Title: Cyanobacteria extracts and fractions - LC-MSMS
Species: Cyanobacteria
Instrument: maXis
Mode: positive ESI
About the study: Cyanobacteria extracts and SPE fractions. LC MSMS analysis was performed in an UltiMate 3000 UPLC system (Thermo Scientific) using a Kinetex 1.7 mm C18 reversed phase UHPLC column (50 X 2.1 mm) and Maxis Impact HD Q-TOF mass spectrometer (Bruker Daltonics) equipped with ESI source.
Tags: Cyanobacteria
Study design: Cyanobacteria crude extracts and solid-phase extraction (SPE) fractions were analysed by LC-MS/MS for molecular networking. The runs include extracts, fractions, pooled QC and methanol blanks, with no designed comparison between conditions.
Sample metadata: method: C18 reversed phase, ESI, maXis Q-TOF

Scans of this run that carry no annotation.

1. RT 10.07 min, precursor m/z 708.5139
439.200 : 20; 495.263 : 76; 496.267 : 30; 551.327 : 97; 552.332 : 30; 607.391 : 100; 608.394 : 35; 609.397 : 12;
663.453 : 79; 664.458 : 43

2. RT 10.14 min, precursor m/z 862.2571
223.051 : 27; 226.936 : 41; 299.050 : 40; 355.061 : 100; 356.059 : 39; 371.092 : 84; 372.096 : 18; 429.085 : 17;
445.115 : 15; 862.260 : 26

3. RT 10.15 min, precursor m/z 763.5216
101.043 : 100; 102.046 : 13; 102.102 : 5; 158.942 : 10; 216.905 : 7; 226.936 : 29

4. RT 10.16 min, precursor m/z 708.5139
439.199 : 20; 495.263 : 98; 496.265 : 32; 551.327 : 100; 552.330 : 37; 553.334 : 7; 607.391 : 85; 608.395 : 33;
663.455 : 59; 664.458 : 30

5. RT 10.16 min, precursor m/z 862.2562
223.047 : 33; 226.936 : 37; 299.048 : 29; 355.060 : 100; 356.063 : 29; 357.058 : 20; 359.020 : 25; 371.091 : 51;
429.082 : 27; 862.256 : 43

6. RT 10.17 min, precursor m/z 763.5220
64.944 : 7; 90.949 : 17; 101.043 : 91; 102.100 : 12; 158.943 : 26; 216.907 : 17; 226.936 : 100; 362.912 : 8;
420.880 : 10; 559.516 : 7

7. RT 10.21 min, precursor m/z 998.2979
299.050 : 32; 355.061 : 100; 356.061 : 34; 357.060 : 18; 359.020 : 33; 371.093 : 59; 372.092 : 19; 429.083 : 40;
430.084 : 16; 445.113 : 21

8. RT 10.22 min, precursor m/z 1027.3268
467.097 : 32; 468.100 : 14; 507.091 : 27; 541.119 : 100; 542.118 : 51; 543.116 : 40; 544.119 : 15; 581.111 : 14;
615.139 : 30; 616.140 : 17

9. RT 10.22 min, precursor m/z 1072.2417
467.098 : 26; 507.091 : 40; 541.118 : 100; 542.119 : 46; 543.118 : 38; 615.139 : 30; 1003.250 : 73; 1004.253 : 66;
1005.251 : 64; 1006.250 : 36

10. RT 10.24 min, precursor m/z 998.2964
299.050 : 33; 355.061 : 100; 356.062 : 34; 357.059 : 19; 359.020 : 35; 371.093 : 51; 372.094 : 17; 429.082 : 36;
430.083 : 15; 445.114 : 18

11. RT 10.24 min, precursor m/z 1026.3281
355.061 : 11; 467.098 : 22; 468.100 : 11; 507.091 : 29; 508.091 : 13; 541.118 : 100; 542.121 : 47; 543.117 : 30;
615.140 : 26; 616.140 : 13

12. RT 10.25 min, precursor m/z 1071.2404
467.097 : 21; 507.091 : 36; 541.118 : 100; 542.119 : 51; 543.116 : 34; 615.140 : 29; 1003.251 : 81; 1004.254 : 66;
1005.250 : 64; 1006.250 : 36

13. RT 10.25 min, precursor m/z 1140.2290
541.121 : 8; 542.119 : 5; 1003.252 : 100; 1004.252 : 88; 1005.251 : 79; 1006.248 : 49; 1007.249 : 23; 1008.251 : 8

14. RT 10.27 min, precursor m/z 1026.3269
355.061 : 16; 467.096 : 26; 507.091 : 26; 508.092 : 12; 541.117 : 100; 542.119 : 49; 543.116 : 34; 615.137 : 24;
616.139 : 16; 617.138 : 12

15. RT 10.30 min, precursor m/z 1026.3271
355.061 : 15; 467.097 : 26; 468.099 : 12; 507.089 : 27; 541.119 : 100; 542.120 : 48; 543.115 : 29; 615.139 : 27;
616.140 : 16; 617.138 : 12

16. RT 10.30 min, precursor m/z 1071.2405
467.097 : 22; 507.091 : 40; 541.118 : 100; 542.119 : 48; 543.116 : 30; 615.139 : 27; 1003.251 : 75; 1004.252 : 70;
1005.250 : 61; 1006.250 : 37

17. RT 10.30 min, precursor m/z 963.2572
149.022 : 30; 221.067 : 29; 225.026 : 37; 239.079 : 58; 281.038 : 29; 299.049 : 100; 355.060 : 78; 359.019 : 69;
415.031 : 33; 429.083 : 48

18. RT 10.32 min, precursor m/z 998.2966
223.047 : 17; 299.050 : 32; 355.061 : 100; 356.062 : 34; 357.059 : 20; 359.020 : 36; 371.093 : 49; 372.093 : 17;
429.083 : 37; 445.115 : 17

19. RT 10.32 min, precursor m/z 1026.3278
467.099 : 32; 468.096 : 17; 469.093 : 9; 507.092 : 23; 541.119 : 100; 542.118 : 43; 543.120 : 34; 581.113 : 10;
615.141 : 29; 616.138 : 11

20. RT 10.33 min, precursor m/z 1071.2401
467.097 : 17; 507.091 : 36; 541.119 : 100; 542.119 : 48; 543.119 : 29; 615.138 : 26; 1003.252 : 73; 1004.253 : 66;
1005.252 : 68; 1006.254 : 34

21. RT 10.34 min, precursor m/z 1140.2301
226.933 : 5; 541.121 : 13; 542.116 : 5; 1003.249 : 100; 1004.251 : 93; 1005.250 : 90; 1006.249 : 52; 1007.249 : 23;
1008.249 : 13; 1009.251 : 5

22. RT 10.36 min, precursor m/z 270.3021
83.056 : 3; 102.100 : 3; 132.967 : 3; 186.203 : 43; 187.204 : 4; 204.048 : 3; 226.237 : 12; 227.242 : 3;
268.250 : 4; 270.302 : 100

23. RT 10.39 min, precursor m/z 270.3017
102.102 : 3; 134.983 : 3; 184.188 : 5; 186.202 : 44; 187.210 : 4; 204.044 : 5; 226.237 : 19; 227.237 : 3;
268.249 : 3; 270.302 : 100

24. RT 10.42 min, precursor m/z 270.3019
69.040 : 3; 186.202 : 34; 187.206 : 7; 226.239 : 13; 268.256 : 2; 270.302 : 100

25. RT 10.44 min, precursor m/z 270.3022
132.964 : 4; 184.186 : 5; 186.203 : 35; 187.202 : 4; 204.041 : 3; 226.236 : 6; 227.240 : 4; 230.123 : 3;
270.303 : 100

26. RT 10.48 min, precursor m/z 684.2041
221.068 : 25; 225.025 : 29; 239.080 : 42; 299.050 : 27; 341.009 : 29; 355.060 : 58; 359.020 : 100; 360.019 : 28;
429.082 : 56; 430.083 : 27

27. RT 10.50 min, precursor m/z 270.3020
83.056 : 3; 102.101 : 4; 132.959 : 4; 158.171 : 3; 184.186 : 4; 186.202 : 35; 187.204 : 7; 226.236 : 11;
227.235 : 6; 270.302 : 100

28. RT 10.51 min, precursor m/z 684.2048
221.069 : 23; 225.026 : 35; 239.080 : 40; 299.050 : 26; 341.008 : 34; 355.061 : 66; 359.020 : 100; 360.019 : 32;
429.082 : 77; 430.083 : 28

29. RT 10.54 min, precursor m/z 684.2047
221.068 : 25; 225.027 : 37; 239.080 : 46; 299.051 : 29; 341.008 : 38; 355.061 : 59; 359.020 : 100; 360.020 : 31;
429.082 : 65; 430.083 : 24

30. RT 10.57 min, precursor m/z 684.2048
225.027 : 32; 239.079 : 37; 299.050 : 28; 341.009 : 35; 355.062 : 61; 356.062 : 22; 359.021 : 100; 360.022 : 31;
429.083 : 56; 430.083 : 23

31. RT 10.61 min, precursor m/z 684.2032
225.027 : 45; 226.937 : 41; 239.079 : 40; 341.010 : 31; 342.012 : 27; 355.061 : 70; 359.021 : 100; 360.020 : 37;
429.085 : 75; 430.078 : 32

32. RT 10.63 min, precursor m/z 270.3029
83.054 : 4; 184.188 : 7; 186.202 : 44; 187.204 : 6; 204.047 : 3; 226.236 : 15; 227.242 : 4; 270.302 : 100

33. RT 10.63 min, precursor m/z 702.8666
90.947 : 5; 158.941 : 26; 226.935 : 100; 294.928 : 7; 362.919 : 15; 430.906 : 6; 551.320 : 6

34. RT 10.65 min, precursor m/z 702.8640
158.942 : 19; 226.935 : 100; 227.938 : 4; 294.926 : 6; 362.919 : 14

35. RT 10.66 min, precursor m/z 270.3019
184.189 : 4; 184.955 : 2; 186.201 : 28; 187.205 : 6; 204.043 : 3; 226.237 : 14; 227.237 : 2; 230.124 : 3;
270.302 : 100

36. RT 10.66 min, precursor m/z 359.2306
90.947 : 36; 158.943 : 26; 357.197 : 5; 359.230 : 100

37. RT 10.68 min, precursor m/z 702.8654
90.948 : 11; 158.943 : 34; 226.935 : 100; 362.917 : 22; 430.912 : 6

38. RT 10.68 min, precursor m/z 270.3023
134.979 : 5; 184.182 : 3; 186.202 : 36; 187.207 : 4; 204.045 : 5; 226.237 : 17; 227.241 : 5; 230.125 : 4;
268.248 : 4; 270.302 : 100

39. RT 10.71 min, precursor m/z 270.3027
69.037 : 3; 86.066 : 3; 142.137 : 4; 184.186 : 4; 186.203 : 27; 187.205 : 8; 204.041 : 3; 226.237 : 18;
254.232 : 4; 270.301 : 100

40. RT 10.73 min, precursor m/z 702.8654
158.943 : 32; 226.935 : 100; 294.926 : 6; 362.917 : 12; 430.907 : 5

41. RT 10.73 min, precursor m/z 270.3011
83.056 : 5; 102.100 : 5; 142.137 : 5; 184.186 : 3; 186.203 : 26; 187.206 : 4; 226.237 : 16; 227.245 : 4;
270.302 : 100

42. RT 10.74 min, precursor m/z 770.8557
90.947 : 9; 158.943 : 25; 200.931 : 6; 226.935 : 100; 294.928 : 15; 362.917 : 22; 430.909 : 12; 435.089 : 5;
633.145 : 9

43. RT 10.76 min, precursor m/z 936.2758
158.944 : 13; 226.936 : 100; 299.050 : 9; 355.062 : 24; 362.917 : 33; 371.092 : 10; 430.909 : 23; 467.095 : 19;
491.056 : 10; 498.893 : 11

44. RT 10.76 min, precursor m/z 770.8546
158.942 : 20; 226.935 : 100; 294.923 : 9; 362.915 : 15; 430.911 : 13; 633.142 : 4

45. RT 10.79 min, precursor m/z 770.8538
158.942 : 21; 200.936 : 9; 226.935 : 100; 227.939 : 5; 294.929 : 11; 362.916 : 16; 430.907 : 8

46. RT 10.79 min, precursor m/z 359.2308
90.948 : 30; 158.941 : 19; 226.934 : 9; 357.186 : 4; 359.231 : 100

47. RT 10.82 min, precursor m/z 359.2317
90.947 : 36; 133.075 : 5; 156.971 : 5; 158.939 : 13; 226.933 : 10; 297.183 : 4; 357.190 : 9; 359.230 : 100

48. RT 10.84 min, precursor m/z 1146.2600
541.118 : 100; 542.120 : 45; 543.118 : 36; 581.111 : 30; 615.140 : 30; 1077.273 : 74; 1078.269 : 73; 1079.268 : 66;
1080.269 : 38; 1081.268 : 26

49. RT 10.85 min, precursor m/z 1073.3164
299.051 : 30; 355.061 : 100; 356.062 : 35; 357.060 : 18; 359.020 : 27; 371.092 : 48; 372.092 : 15; 429.083 : 35;
430.083 : 13; 445.115 : 17

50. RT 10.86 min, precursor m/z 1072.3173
299.049 : 25; 355.061 : 100; 356.062 : 32; 357.058 : 18; 359.020 : 34; 371.093 : 47; 372.094 : 18; 429.082 : 38;
430.084 : 16; 445.115 : 18

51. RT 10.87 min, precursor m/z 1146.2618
467.098 : 29; 541.119 : 100; 542.119 : 49; 543.117 : 29; 581.112 : 36; 615.141 : 31; 1077.273 : 70; 1078.272 : 70;
1079.271 : 67; 1080.272 : 40

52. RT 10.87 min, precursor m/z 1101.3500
355.061 : 12; 467.098 : 34; 541.120 : 100; 542.120 : 61; 543.120 : 20; 544.117 : 13; 581.112 : 23; 615.137 : 32;
616.141 : 27; 617.140 : 14

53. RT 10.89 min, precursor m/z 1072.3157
223.047 : 13; 299.051 : 30; 355.061 : 100; 356.062 : 30; 357.059 : 18; 359.020 : 30; 371.093 : 47; 372.095 : 15;
429.083 : 34; 445.114 : 17

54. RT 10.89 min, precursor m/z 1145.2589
467.096 : 23; 541.119 : 100; 542.120 : 44; 543.118 : 30; 581.113 : 33; 615.139 : 33; 1077.272 : 69; 1078.271 : 68;
1079.271 : 60; 1080.270 : 38

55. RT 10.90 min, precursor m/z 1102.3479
467.100 : 31; 541.118 : 100; 542.118 : 46; 543.116 : 40; 544.122 : 12; 581.112 : 28; 583.112 : 14; 615.139 : 27;
616.137 : 20; 617.138 : 14

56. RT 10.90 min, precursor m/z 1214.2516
541.117 : 8; 581.117 : 5; 615.141 : 4; 1077.272 : 100; 1078.274 : 89; 1079.271 : 97; 1080.273 : 62; 1081.266 : 30;
1082.270 : 9; 1083.272 : 7

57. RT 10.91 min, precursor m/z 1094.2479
299.047 : 28; 355.062 : 30; 356.064 : 10; 359.018 : 14; 467.094 : 23; 541.118 : 87; 542.120 : 25; 581.115 : 18;
615.137 : 26; 1094.245 : 100

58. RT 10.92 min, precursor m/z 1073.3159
299.050 : 30; 355.061 : 100; 356.061 : 35; 357.059 : 20; 359.019 : 33; 371.093 : 46; 372.094 : 18; 429.082 : 36;
430.084 : 15; 445.115 : 18

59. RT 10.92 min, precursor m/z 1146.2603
467.098 : 27; 541.118 : 100; 542.119 : 48; 543.116 : 32; 581.111 : 33; 615.138 : 36; 1077.271 : 72; 1078.271 : 69;
1079.271 : 64; 1080.271 : 40

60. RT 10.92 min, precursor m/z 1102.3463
467.098 : 34; 468.099 : 15; 541.118 : 100; 542.120 : 51; 543.116 : 40; 581.114 : 23; 582.114 : 15; 615.139 : 31;
616.142 : 19; 617.134 : 16

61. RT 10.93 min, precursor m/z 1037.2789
221.068 : 29; 225.027 : 27; 239.080 : 62; 281.039 : 25; 299.050 : 75; 355.060 : 100; 356.062 : 41; 359.019 : 37;
415.030 : 24; 429.082 : 33

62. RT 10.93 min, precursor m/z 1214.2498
541.117 : 9; 542.115 : 5; 543.113 : 5; 1077.272 : 97; 1078.273 : 85; 1079.272 : 100; 1080.272 : 60; 1081.271 : 30;
1082.276 : 10; 1083.271 : 5

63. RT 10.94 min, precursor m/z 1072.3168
299.050 : 32; 355.061 : 100; 356.062 : 34; 357.060 : 19; 359.020 : 31; 371.093 : 47; 372.094 : 17; 429.083 : 36;
430.083 : 15; 445.114 : 18

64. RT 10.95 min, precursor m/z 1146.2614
467.097 : 26; 541.118 : 100; 542.121 : 47; 543.117 : 32; 581.112 : 36; 615.140 : 35; 1077.272 : 81; 1078.272 : 70;
1079.270 : 69; 1080.271 : 41

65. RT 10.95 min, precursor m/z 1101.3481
467.098 : 32; 468.100 : 14; 541.119 : 100; 542.117 : 54; 543.120 : 29; 581.113 : 27; 582.113 : 15; 615.139 : 31;
616.138 : 20; 617.139 : 18

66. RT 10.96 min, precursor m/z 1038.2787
167.035 : 23; 221.068 : 29; 225.025 : 24; 239.079 : 54; 281.038 : 29; 299.050 : 70; 355.061 : 100; 356.060 : 33;
359.018 : 39; 429.083 : 29

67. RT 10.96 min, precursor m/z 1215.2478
541.113 : 7; 615.143 : 5; 655.138 : 5; 1077.270 : 100; 1078.271 : 94; 1079.269 : 81; 1080.272 : 55; 1081.269 : 35;
1082.268 : 14; 1083.268 : 5

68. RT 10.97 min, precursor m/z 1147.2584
467.099 : 26; 541.119 : 100; 542.120 : 54; 543.117 : 34; 581.113 : 31; 615.140 : 34; 1077.270 : 70; 1078.273 : 75;
1079.272 : 70; 1080.273 : 36

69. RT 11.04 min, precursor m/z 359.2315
90.947 : 64; 133.951 : 5; 156.966 : 7; 158.943 : 30; 226.939 : 9; 293.117 : 5; 357.197 : 8; 359.231 : 100

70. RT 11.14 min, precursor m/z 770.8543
90.947 : 6; 158.943 : 31; 226.936 : 100; 227.941 : 5; 294.923 : 18; 362.918 : 23; 430.909 : 14; 633.158 : 5

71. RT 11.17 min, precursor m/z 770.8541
158.942 : 19; 226.935 : 100; 227.941 : 4; 294.931 : 6; 362.918 : 20; 430.908 : 7; 633.153 : 4

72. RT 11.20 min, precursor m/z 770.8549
90.947 : 5; 158.942 : 25; 226.935 : 100; 294.929 : 12; 362.917 : 21; 430.903 : 11; 633.153 : 6

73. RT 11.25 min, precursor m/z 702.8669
90.948 : 9; 158.943 : 30; 226.936 : 100; 294.924 : 8; 362.917 : 16

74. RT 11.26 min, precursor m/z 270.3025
102.100 : 4; 114.099 : 3; 134.982 : 3; 186.204 : 25; 204.043 : 3; 226.237 : 15; 227.241 : 5; 228.246 : 4;
230.124 : 3; 270.301 : 100

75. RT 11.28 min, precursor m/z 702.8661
90.946 : 6; 158.943 : 22; 200.936 : 4; 226.935 : 100; 294.929 : 6; 362.917 : 17; 430.910 : 4

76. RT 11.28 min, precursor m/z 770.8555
90.948 : 4; 158.942 : 15; 226.935 : 100; 227.940 : 5; 294.925 : 9; 362.917 : 23; 430.904 : 8; 633.149 : 5

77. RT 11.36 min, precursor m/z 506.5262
239.221 : 5; 256.250 : 11; 268.287 : 100; 269.289 : 21; 437.188 : 8; 506.526 : 79

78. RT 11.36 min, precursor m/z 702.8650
90.948 : 6; 158.942 : 27; 226.935 : 100; 227.938 : 5; 294.926 : 7; 362.915 : 13; 430.908 : 6

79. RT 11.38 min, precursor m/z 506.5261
239.224 : 6; 256.249 : 15; 257.255 : 6; 268.287 : 100; 269.291 : 19; 437.189 : 6; 506.527 : 98

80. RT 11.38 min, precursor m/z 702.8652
90.948 : 6; 158.942 : 33; 226.936 : 100; 294.928 : 7; 362.919 : 11; 430.905 : 5

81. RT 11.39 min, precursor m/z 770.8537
90.947 : 9; 158.942 : 17; 226.935 : 100; 227.940 : 5; 294.925 : 9; 362.917 : 24; 430.906 : 11; 633.154 : 4;
634.146 : 5

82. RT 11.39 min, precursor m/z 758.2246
149.021 : 26; 225.028 : 26; 239.079 : 40; 281.038 : 40; 299.049 : 100; 341.009 : 26; 355.060 : 38; 359.019 : 60;
415.030 : 37; 429.080 : 26

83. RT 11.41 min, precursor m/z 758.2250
149.023 : 26; 225.027 : 28; 239.079 : 43; 281.039 : 43; 299.049 : 100; 300.052 : 33; 355.062 : 34; 359.018 : 60;
415.029 : 50; 429.084 : 37

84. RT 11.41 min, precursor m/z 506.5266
85.071 : 5; 95.058 : 5; 239.219 : 5; 256.250 : 14; 257.255 : 7; 268.287 : 100; 269.292 : 18; 380.384 : 8;
437.188 : 14; 506.528 : 78

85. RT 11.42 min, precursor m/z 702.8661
90.948 : 7; 158.942 : 30; 226.935 : 100; 294.926 : 8; 298.964 : 4; 362.916 : 10; 430.905 : 5

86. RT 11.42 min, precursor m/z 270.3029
107.036 : 3; 133.952 : 3; 142.138 : 3; 184.181 : 4; 186.203 : 35; 187.205 : 3; 226.236 : 16; 227.232 : 3;
230.122 : 5; 270.302 : 100

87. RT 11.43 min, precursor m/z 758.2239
149.023 : 27; 221.067 : 26; 239.080 : 36; 281.037 : 48; 299.051 : 100; 300.052 : 33; 355.061 : 38; 359.018 : 51;
415.029 : 42; 503.104 : 32

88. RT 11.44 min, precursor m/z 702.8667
90.949 : 5; 158.944 : 21; 226.935 : 100; 294.928 : 7; 362.916 : 14; 430.909 : 7

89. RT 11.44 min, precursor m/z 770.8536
158.942 : 21; 226.935 : 100; 227.942 : 5; 294.922 : 13; 362.920 : 19; 430.908 : 12

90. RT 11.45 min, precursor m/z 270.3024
184.186 : 6; 186.204 : 22; 187.208 : 4; 226.237 : 19; 230.131 : 4; 268.248 : 4; 270.302 : 100

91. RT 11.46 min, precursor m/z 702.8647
90.947 : 10; 158.942 : 33; 226.935 : 100; 294.924 : 8; 362.916 : 17; 430.908 : 6

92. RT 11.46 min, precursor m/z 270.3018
102.098 : 4; 134.979 : 6; 184.186 : 14; 184.873 : 4; 186.201 : 47; 187.209 : 5; 204.044 : 10; 226.236 : 12;
254.232 : 5; 270.302 : 100

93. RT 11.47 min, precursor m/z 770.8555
90.948 : 5; 158.943 : 20; 226.935 : 100; 227.941 : 5; 362.919 : 16; 430.904 : 13

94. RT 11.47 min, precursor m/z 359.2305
90.947 : 44; 133.947 : 4; 156.965 : 4; 158.943 : 16; 226.934 : 11; 357.201 : 4; 359.230 : 100

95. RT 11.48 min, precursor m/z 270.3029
125.057 : 3; 175.088 : 3; 184.185 : 8; 186.204 : 22; 187.205 : 4; 204.044 : 5; 226.236 : 30; 227.240 : 4;
268.248 : 3; 270.302 : 100

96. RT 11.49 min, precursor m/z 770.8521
90.948 : 5; 158.943 : 13; 226.935 : 100; 227.941 : 10; 294.928 : 11; 296.987 : 4; 362.916 : 30; 430.909 : 20;
633.152 : 4; 634.148 : 5

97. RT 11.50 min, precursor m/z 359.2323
90.948 : 58; 158.943 : 33; 226.933 : 19; 357.195 : 11; 359.230 : 100

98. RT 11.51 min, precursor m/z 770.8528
158.942 : 12; 226.935 : 100; 294.927 : 7; 362.918 : 19; 430.906 : 5; 633.156 : 5

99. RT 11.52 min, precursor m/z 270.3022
69.039 : 4; 83.053 : 4; 184.188 : 6; 186.204 : 38; 187.205 : 4; 204.040 : 7; 226.238 : 16; 227.239 : 4;
270.303 : 100

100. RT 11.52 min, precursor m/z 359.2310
90.948 : 44; 154.963 : 5; 158.943 : 19; 226.934 : 8; 289.134 : 4; 291.109 : 4; 357.191 : 9; 359.231 : 100
